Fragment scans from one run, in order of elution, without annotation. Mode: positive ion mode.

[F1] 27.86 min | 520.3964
117.090 = 100
270.078 = 26
288.100 = 54
291.213 = 96
330.132 = 24
349.258 = 49
404.125 = 36
407.297 = 40
503.327 = 27
518.373 = 40

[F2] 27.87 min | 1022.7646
117.085 = 6
291.215 = 3
347.243 = 2
349.264 = 2
407.303 = 3
423.301 = 5
424.322 = 2
1005.715 = 3
1006.718 = 4
1022.752 = 100

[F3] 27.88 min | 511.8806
119.084 = 44
311.304 = 46
327.192 = 41
443.359 = 37
452.399 = 40
495.410 = 36
496.389 = 40
509.385 = 75
509.544 = 100
510.331 = 89

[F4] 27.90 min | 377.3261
91.055 = 40
98.062 = 32
105.090 = 30
109.126 = 31
111.086 = 30
155.059 = 31
251.041 = 58
282.269 = 32
285.219 = 33
375.288 = 100

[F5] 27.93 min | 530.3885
285.270 = 17
291.231 = 100
311.182 = 47
331.268 = 17
359.209 = 60
360.198 = 24
437.325 = 20
485.349 = 19
513.369 = 34
514.368 = 19

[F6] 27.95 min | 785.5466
117.100 = 13
133.084 = 21
285.275 = 20
309.187 = 15
317.694 = 12
329.302 = 14
649.457 = 17
777.026 = 32
778.018 = 28
785.550 = 100

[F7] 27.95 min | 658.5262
315.291 = 7
459.281 = 78
460.282 = 20
562.495 = 9
569.410 = 10
640.528 = 100
641.504 = 85
642.502 = 28
643.500 = 9
645.434 = 8

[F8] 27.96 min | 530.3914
105.065 = 18
291.231 = 100
292.236 = 19
293.175 = 28
311.186 = 66
312.187 = 21
329.191 = 22
359.209 = 33
485.351 = 28
513.371 = 56

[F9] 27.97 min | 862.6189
105.076 = 63
295.676 = 45
723.562 = 55
724.555 = 58
776.526 = 46
777.527 = 55
778.556 = 83
847.509 = 37
848.055 = 33
862.626 = 100

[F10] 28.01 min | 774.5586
255.233 = 33
423.310 = 9
605.550 = 11
625.537 = 100
626.535 = 14
639.346 = 22
757.531 = 13
758.521 = 12
759.505 = 9
774.560 = 80

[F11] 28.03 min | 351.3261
95.084 = 47
97.062 = 14
107.084 = 43
137.130 = 18
261.270 = 14
275.282 = 15
315.306 = 20
333.308 = 100
334.317 = 37
335.325 = 30

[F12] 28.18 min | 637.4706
105.070 = 32
117.090 = 54
121.096 = 33
291.225 = 39
311.326 = 25
369.283 = 26
465.355 = 29
634.445 = 33
635.418 = 100
637.466 = 68

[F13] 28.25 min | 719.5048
285.279 = 39
295.686 = 26
327.760 = 33
329.307 = 26
349.774 = 20
710.988 = 48
711.497 = 27
711.994 = 18
717.566 = 23
719.503 = 100

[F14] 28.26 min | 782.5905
270.050 = 1
349.297 = 1
357.129 = 1
387.289 = 1
419.313 = 2
437.326 = 1
495.333 = 1
679.385 = 1
779.349 = 1
782.583 = 100

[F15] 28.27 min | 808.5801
147.079 = 8
291.222 = 8
407.312 = 9
423.300 = 15
657.455 = 12
658.453 = 19
659.439 = 8
792.511 = 13
793.540 = 10
808.578 = 100

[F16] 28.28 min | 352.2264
109.135 = 7
125.097 = 6
144.100 = 7
282.039 = 7
334.218 = 50
335.102 = 8
335.217 = 16
336.234 = 7
337.224 = 7
352.230 = 100

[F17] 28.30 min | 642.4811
255.232 = 100
256.233 = 26
387.315 = 11
439.307 = 5
622.487 = 5
625.450 = 55
626.470 = 19
627.461 = 8
640.525 = 11
642.477 = 79

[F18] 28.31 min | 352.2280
109.088 = 37
120.094 = 45
126.100 = 38
130.055 = 39
134.089 = 37
155.070 = 61
155.123 = 45
295.193 = 39
334.222 = 100
350.274 = 62

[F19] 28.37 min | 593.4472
117.092 = 92
262.190 = 28
291.213 = 45
316.119 = 28
407.301 = 48
465.337 = 62
540.398 = 29
546.354 = 48
578.394 = 34
591.398 = 100

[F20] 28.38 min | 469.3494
107.089 = 54
275.110 = 40
283.188 = 60
373.310 = 44
414.293 = 53
415.320 = 41
416.310 = 39
435.342 = 35
449.220 = 50
467.359 = 100

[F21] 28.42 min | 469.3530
91.055 = 47
107.043 = 38
120.091 = 44
121.071 = 32
299.258 = 45
415.312 = 35
433.350 = 35
450.319 = 72
467.301 = 100
467.530 = 97

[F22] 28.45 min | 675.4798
285.285 = 45
309.193 = 63
327.768 = 40
329.309 = 56
349.771 = 39
525.371 = 46
659.464 = 81
666.971 = 59
667.466 = 38
675.484 = 100

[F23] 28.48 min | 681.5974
311.307 = 2
313.156 = 2
411.347 = 2
422.230 = 2
423.211 = 2
663.431 = 2
664.444 = 2
678.494 = 5
679.495 = 9
681.589 = 100

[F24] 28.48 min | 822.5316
295.086 = 5
311.084 = 3
353.217 = 4
423.313 = 15
424.311 = 7
425.306 = 4
457.317 = 4
789.466 = 5
805.596 = 4
822.534 = 100

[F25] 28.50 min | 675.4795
117.087 = 47
133.086 = 100
285.277 = 86
309.198 = 58
329.302 = 99
349.778 = 59
666.965 = 50
667.462 = 67
667.971 = 57
675.489 = 98

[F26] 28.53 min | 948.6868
101.060 = 100
102.061 = 76
346.155 = 22
407.230 = 22
446.888 = 24
455.315 = 23
457.326 = 22
499.394 = 28
511.327 = 22
575.286 = 24

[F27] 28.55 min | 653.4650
133.087 = 56
265.175 = 34
285.272 = 52
309.192 = 63
327.761 = 100
329.301 = 87
349.775 = 46
353.217 = 64
397.251 = 42
651.409 = 40

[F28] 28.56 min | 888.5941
101.051 = 100
105.085 = 43
374.115 = 55
386.272 = 72
387.459 = 43
421.341 = 44
429.254 = 46
430.227 = 43
487.912 = 56
587.184 = 48

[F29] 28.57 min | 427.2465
278.221 = 4
291.224 = 7
301.145 = 8
355.343 = 4
391.352 = 5
392.359 = 4
408.343 = 4
425.260 = 11
425.438 = 4
427.244 = 100

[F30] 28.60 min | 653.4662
117.087 = 45
133.083 = 83
285.276 = 100
309.194 = 53
327.759 = 59
329.305 = 99
353.223 = 37
644.951 = 52
645.450 = 57
653.467 = 59

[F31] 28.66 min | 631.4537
285.278 = 31
291.235 = 35
335.255 = 42
355.217 = 60
395.365 = 42
396.365 = 39
413.376 = 100
414.382 = 69
481.357 = 46
615.446 = 61

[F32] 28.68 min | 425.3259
256.231 = 5
289.245 = 3
291.235 = 8
292.231 = 4
345.289 = 4
373.338 = 4
391.370 = 6
392.346 = 3
407.331 = 4
423.308 = 100

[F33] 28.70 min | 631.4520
133.087 = 100
265.164 = 52
285.277 = 92
329.303 = 76
353.219 = 43
355.212 = 43
413.376 = 48
414.377 = 58
622.929 = 42
631.454 = 45

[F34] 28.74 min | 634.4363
133.084 = 57
285.280 = 54
305.247 = 33
309.196 = 35
329.306 = 41
481.349 = 50
615.443 = 65
616.451 = 28
632.471 = 100
634.428 = 70

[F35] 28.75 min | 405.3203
105.079 = 31
111.016 = 32
129.018 = 31
255.131 = 31
255.245 = 100
256.240 = 42
343.310 = 43
344.190 = 35
371.262 = 33
403.303 = 81

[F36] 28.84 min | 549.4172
117.085 = 91
291.209 = 100
298.340 = 36
349.254 = 82
350.259 = 29
407.305 = 44
411.269 = 26
465.344 = 50
547.352 = 38
547.462 = 53

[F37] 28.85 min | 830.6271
117.086 = 82
331.256 = 70
338.097 = 53
339.256 = 51
350.269 = 51
357.221 = 81
423.317 = 66
695.430 = 56
814.611 = 100
815.653 = 72

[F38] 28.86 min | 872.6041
297.283 = 74
304.128 = 75
425.286 = 77
446.330 = 97
514.427 = 80
515.339 = 95
557.164 = 79
603.499 = 85
623.832 = 82
629.127 = 100

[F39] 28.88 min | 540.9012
105.068 = 7
270.033 = 12
270.309 = 9
292.052 = 12
307.267 = 7
310.068 = 8
327.198 = 17
538.589 = 100
539.209 = 9
539.380 = 23

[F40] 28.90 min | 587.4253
133.086 = 61
285.275 = 100
291.230 = 41
309.190 = 60
311.188 = 69
327.199 = 36
329.301 = 56
353.218 = 36
397.243 = 37
571.424 = 45

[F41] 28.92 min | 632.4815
291.235 = 20
335.260 = 46
355.227 = 35
373.273 = 34
481.353 = 52
482.356 = 16
539.400 = 20
615.444 = 49
616.453 = 26
632.473 = 100

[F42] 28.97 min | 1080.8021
117.090 = 8
349.260 = 2
357.131 = 2
423.301 = 3
469.336 = 2
503.416 = 3
581.425 = 2
1063.774 = 3
1078.695 = 2
1080.799 = 100

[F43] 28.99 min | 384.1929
95.085 = 58
100.067 = 90
105.074 = 92
119.087 = 52
308.305 = 45
315.298 = 53
320.042 = 45
365.314 = 55
366.319 = 58
382.376 = 100

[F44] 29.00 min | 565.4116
89.053 = 36
133.089 = 68
285.280 = 90
309.188 = 89
329.305 = 100
353.229 = 56
357.152 = 51
397.246 = 43
450.270 = 47
562.561 = 39

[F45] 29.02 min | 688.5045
105.067 = 23
291.201 = 21
291.728 = 19
357.144 = 100
371.221 = 19
407.305 = 20
465.354 = 25
524.364 = 22
671.504 = 23
686.505 = 49

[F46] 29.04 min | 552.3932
117.089 = 100
291.227 = 35
349.262 = 49
366.278 = 18
407.306 = 36
426.309 = 17
465.367 = 21
549.377 = 47
550.369 = 42
550.609 = 65

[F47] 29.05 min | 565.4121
117.093 = 38
133.088 = 100
265.164 = 46
285.284 = 69
309.189 = 52
329.302 = 84
353.219 = 55
397.241 = 59
459.279 = 39
547.328 = 37

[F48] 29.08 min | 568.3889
117.087 = 25
133.086 = 54
285.272 = 26
309.196 = 38
329.293 = 22
357.149 = 26
371.237 = 24
377.221 = 20
565.599 = 23
566.620 = 100

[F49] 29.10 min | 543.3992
119.083 = 40
133.085 = 100
285.281 = 54
305.242 = 91
311.193 = 68
329.302 = 49
330.304 = 43
335.256 = 46
353.212 = 46
527.405 = 62

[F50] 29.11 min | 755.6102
347.255 = 1
357.157 = 1
381.227 = 1
423.306 = 1
566.531 = 1
740.579 = 2
752.488 = 1
753.480 = 4
753.742 = 1
755.610 = 100

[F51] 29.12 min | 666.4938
95.086 = 35
105.067 = 73
291.225 = 39
335.162 = 44
349.255 = 64
357.144 = 87
407.300 = 71
523.353 = 35
663.462 = 61
664.498 = 100

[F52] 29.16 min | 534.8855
101.057 = 63
109.096 = 26
332.268 = 15
339.198 = 17
357.142 = 100
399.219 = 41
516.339 = 19
519.321 = 21
532.380 = 33
533.371 = 66

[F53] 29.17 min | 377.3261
101.114 = 28
105.035 = 44
109.095 = 39
119.090 = 33
130.157 = 29
164.117 = 28
299.218 = 100
341.268 = 34
357.269 = 62
375.273 = 83

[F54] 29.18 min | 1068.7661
117.088 = 3
133.086 = 2
329.312 = 2
398.151 = 3
440.272 = 2
545.266 = 2
759.555 = 3
1052.695 = 2
1066.704 = 3
1068.762 = 100

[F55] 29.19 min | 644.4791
105.066 = 37
117.092 = 60
291.211 = 56
335.165 = 37
349.266 = 45
373.111 = 30
376.197 = 46
407.297 = 92
429.236 = 58
642.497 = 100

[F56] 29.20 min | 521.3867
105.068 = 20
133.084 = 26
270.072 = 61
285.281 = 20
288.086 = 100
327.208 = 19
459.279 = 16
479.342 = 15
503.330 = 24
519.369 = 19

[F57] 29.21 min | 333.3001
91.051 = 68
97.061 = 37
100.997 = 40
105.088 = 51
107.083 = 91
122.056 = 36
125.089 = 37
268.167 = 30
297.240 = 44
331.226 = 100

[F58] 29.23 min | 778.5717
277.205 = 6
291.229 = 18
357.144 = 6
379.287 = 8
569.387 = 9
591.528 = 11
606.548 = 7
627.427 = 8
761.540 = 18
778.566 = 100

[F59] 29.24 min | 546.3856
117.088 = 62
133.087 = 40
291.225 = 57
305.249 = 100
311.185 = 55
335.256 = 30
407.301 = 33
425.318 = 34
527.403 = 34
528.388 = 41

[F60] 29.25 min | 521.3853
117.089 = 25
133.086 = 100
285.282 = 46
288.085 = 33
309.193 = 34
329.302 = 58
353.220 = 37
397.233 = 30
459.282 = 21
503.311 = 31

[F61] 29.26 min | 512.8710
107.080 = 51
327.198 = 36
328.194 = 29
385.290 = 81
411.259 = 57
413.257 = 30
495.344 = 53
496.343 = 57
510.537 = 100
511.317 = 40

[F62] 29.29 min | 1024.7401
116.075 = 2
117.089 = 5
133.081 = 4
135.103 = 1
329.299 = 2
352.240 = 1
591.249 = 1
623.386 = 1
1007.745 = 3
1024.734 = 100

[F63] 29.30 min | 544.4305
105.070 = 34
291.227 = 54
305.249 = 50
311.190 = 29
325.198 = 22
335.259 = 58
527.393 = 100
528.395 = 29
542.556 = 53
544.427 = 23

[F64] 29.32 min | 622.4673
105.067 = 32
117.089 = 57
291.210 = 100
349.272 = 31
353.278 = 31
377.291 = 29
407.302 = 91
425.322 = 30
619.422 = 34
620.292 = 28

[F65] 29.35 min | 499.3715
133.085 = 100
285.279 = 29
291.233 = 43
305.240 = 28
309.184 = 15
327.194 = 17
353.222 = 26
357.136 = 24
497.358 = 30
499.367 = 73

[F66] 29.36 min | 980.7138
133.085 = 11
285.274 = 3
357.146 = 4
441.322 = 6
632.473 = 3
851.684 = 4
963.657 = 6
964.683 = 5
965.654 = 6
980.708 = 100

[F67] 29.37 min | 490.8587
105.067 = 31
107.085 = 19
283.240 = 14
357.145 = 100
358.149 = 14
437.283 = 17
439.342 = 21
457.351 = 17
488.352 = 14
489.349 = 47

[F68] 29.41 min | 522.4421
145.121 = 36
270.078 = 47
288.084 = 100
289.088 = 19
330.133 = 14
344.069 = 15
404.133 = 18
503.305 = 9
520.178 = 59
520.441 = 12

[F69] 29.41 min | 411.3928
100.108 = 68
252.048 = 12
273.025 = 26
314.044 = 12
338.338 = 21
355.368 = 54
356.365 = 7
357.316 = 8
409.327 = 7
411.391 = 100

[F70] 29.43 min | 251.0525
95.045 = 32
108.035 = 38
109.025 = 49
112.085 = 9
113.003 = 63
115.063 = 62
116.059 = 47
121.101 = 49
153.073 = 100
180.824 = 20

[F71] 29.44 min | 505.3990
105.067 = 18
107.084 = 19
117.069 = 17
133.096 = 23
289.208 = 17
325.211 = 14
368.262 = 15
457.333 = 13
462.295 = 14
503.399 = 100

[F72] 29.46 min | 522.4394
130.159 = 23
133.089 = 10
145.122 = 100
146.128 = 15
270.080 = 32
288.085 = 48
330.126 = 10
404.129 = 22
520.180 = 48
520.321 = 12

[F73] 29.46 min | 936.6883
133.096 = 51
134.088 = 52
326.136 = 29
330.300 = 38
371.127 = 42
481.311 = 34
503.291 = 38
504.330 = 34
920.660 = 82
921.671 = 100

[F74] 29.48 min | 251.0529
95.045 = 26
110.102 = 24
130.042 = 4
146.093 = 19
153.108 = 29
251.054 = 100

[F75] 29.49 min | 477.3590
105.063 = 20
133.085 = 100
285.275 = 27
309.185 = 34
313.272 = 29
329.301 = 20
353.213 = 27
415.252 = 26
459.280 = 37
477.360 = 22

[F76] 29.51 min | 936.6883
129.157 = 32
133.086 = 61
398.171 = 34
489.354 = 35
502.382 = 49
506.754 = 37
534.407 = 37
920.665 = 74
921.676 = 100
922.744 = 41

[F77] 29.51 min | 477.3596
133.085 = 100
283.176 = 59
285.269 = 52
309.185 = 38
313.275 = 31
329.302 = 34
362.214 = 38
441.309 = 35
459.280 = 62
475.364 = 71

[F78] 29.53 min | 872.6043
101.058 = 53
212.101 = 53
289.148 = 52
325.136 = 71
357.140 = 86
430.414 = 69
447.423 = 100
485.380 = 51
786.663 = 56
840.554 = 53

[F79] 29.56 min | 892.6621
309.269 = 6
338.091 = 6
357.154 = 11
443.263 = 6
505.421 = 100
506.435 = 22
726.529 = 6
876.625 = 13
877.629 = 9
878.542 = 8

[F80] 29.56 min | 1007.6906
101.058 = 15
323.239 = 18
324.230 = 8
328.183 = 7
329.182 = 7
341.241 = 21
454.327 = 11
685.456 = 11
686.454 = 10
1007.688 = 100

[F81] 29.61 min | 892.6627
255.229 = 5
389.768 = 6
487.385 = 5
505.428 = 100
506.424 = 18
542.326 = 5
681.422 = 6
876.625 = 16
877.654 = 13
878.609 = 9

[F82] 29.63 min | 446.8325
93.063 = 43
95.079 = 62
109.099 = 48
273.253 = 68
280.274 = 41
409.361 = 56
410.358 = 69
429.407 = 52
431.329 = 66
445.332 = 100

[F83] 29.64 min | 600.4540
105.067 = 76
117.088 = 84
270.035 = 46
291.223 = 100
305.243 = 35
349.246 = 56
407.302 = 34
465.346 = 76
585.442 = 42
598.394 = 38

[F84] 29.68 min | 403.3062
101.058 = 48
127.107 = 33
133.097 = 35
171.136 = 100
257.160 = 39
277.246 = 37
295.229 = 73
300.220 = 35
384.286 = 37
401.341 = 41

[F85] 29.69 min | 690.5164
291.232 = 9
335.256 = 11
355.214 = 15
357.150 = 20
358.141 = 10
481.351 = 27
539.403 = 16
673.485 = 37
674.487 = 11
690.518 = 100

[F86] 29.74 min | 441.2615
109.096 = 8
111.078 = 5
119.076 = 4
324.089 = 11
357.149 = 9
358.150 = 7
373.313 = 4
423.273 = 4
439.331 = 5
441.265 = 100

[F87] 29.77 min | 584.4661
300.161 = 18
311.201 = 12
371.226 = 100
372.225 = 16
412.343 = 14
437.323 = 8
556.435 = 9
566.417 = 30
567.440 = 8
571.411 = 10

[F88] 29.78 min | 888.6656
101.055 = 46
130.068 = 32
291.715 = 24
399.281 = 28
499.383 = 24
501.374 = 100
520.285 = 29
531.249 = 24
579.382 = 27
872.601 = 25

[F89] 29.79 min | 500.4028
91.051 = 6
105.064 = 6
261.222 = 7
291.230 = 100
292.236 = 25
305.254 = 7
349.270 = 11
399.288 = 13
483.369 = 8
484.376 = 6

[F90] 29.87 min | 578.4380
117.088 = 100
291.216 = 39
309.220 = 21
349.254 = 43
478.150 = 16
487.266 = 14
531.405 = 23
532.406 = 15
576.421 = 19
578.444 = 22

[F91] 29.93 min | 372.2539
105.065 = 12
132.041 = 100
133.050 = 11
150.056 = 10
335.292 = 25
336.291 = 11
353.300 = 22
370.225 = 10
370.428 = 17
372.250 = 92

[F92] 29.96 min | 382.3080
105.072 = 2
109.098 = 1
117.068 = 4
131.086 = 3
143.090 = 1
295.220 = 1
300.234 = 5
349.314 = 1
380.340 = 2
382.309 = 100

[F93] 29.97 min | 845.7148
101.059 = 15
133.080 = 8
316.118 = 9
361.251 = 7
409.229 = 8
457.353 = 22
458.491 = 8
463.359 = 10
479.297 = 8
845.716 = 100

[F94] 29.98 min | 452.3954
95.082 = 20
123.112 = 16
131.101 = 15
133.086 = 21
273.028 = 41
301.276 = 48
399.357 = 32
413.186 = 100
435.365 = 20
450.287 = 18

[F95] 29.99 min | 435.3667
95.044 = 59
107.083 = 73
251.045 = 76
276.066 = 66
302.044 = 100
303.050 = 67
304.049 = 61
405.138 = 61
418.256 = 77
433.243 = 100

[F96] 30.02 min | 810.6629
117.084 = 79
262.198 = 56
271.212 = 62
313.275 = 56
349.247 = 59
408.301 = 53
423.303 = 100
433.348 = 54
650.531 = 54
794.623 = 55

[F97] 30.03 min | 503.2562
91.049 = 23
107.069 = 19
133.094 = 14
291.224 = 46
292.223 = 11
349.265 = 12
399.277 = 13
487.323 = 12
500.302 = 13
501.377 = 100

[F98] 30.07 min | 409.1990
91.048 = 23
107.061 = 20
152.058 = 34
153.070 = 31
251.053 = 100
252.067 = 23
391.337 = 29
392.346 = 18
407.315 = 37
409.194 = 35

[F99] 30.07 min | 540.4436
130.152 = 4
133.088 = 4
283.182 = 3
283.264 = 14
327.201 = 100
328.209 = 15
357.142 = 3
523.419 = 3
537.570 = 3
538.593 = 18

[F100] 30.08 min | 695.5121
291.214 = 47
295.216 = 25
307.267 = 58
316.109 = 25
349.249 = 46
357.147 = 100
399.205 = 26
407.297 = 65
421.287 = 32
693.544 = 60

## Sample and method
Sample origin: Streptomyces
MS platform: micrOTOF-Q II
Preparation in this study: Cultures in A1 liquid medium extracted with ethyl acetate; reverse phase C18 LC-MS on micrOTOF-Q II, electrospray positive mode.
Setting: deep sea
Material: bacterial culture extract
Method: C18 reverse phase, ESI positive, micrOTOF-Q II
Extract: ethyl acetate
Insecticidal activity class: C
Medium: A1 liquid medium
Study: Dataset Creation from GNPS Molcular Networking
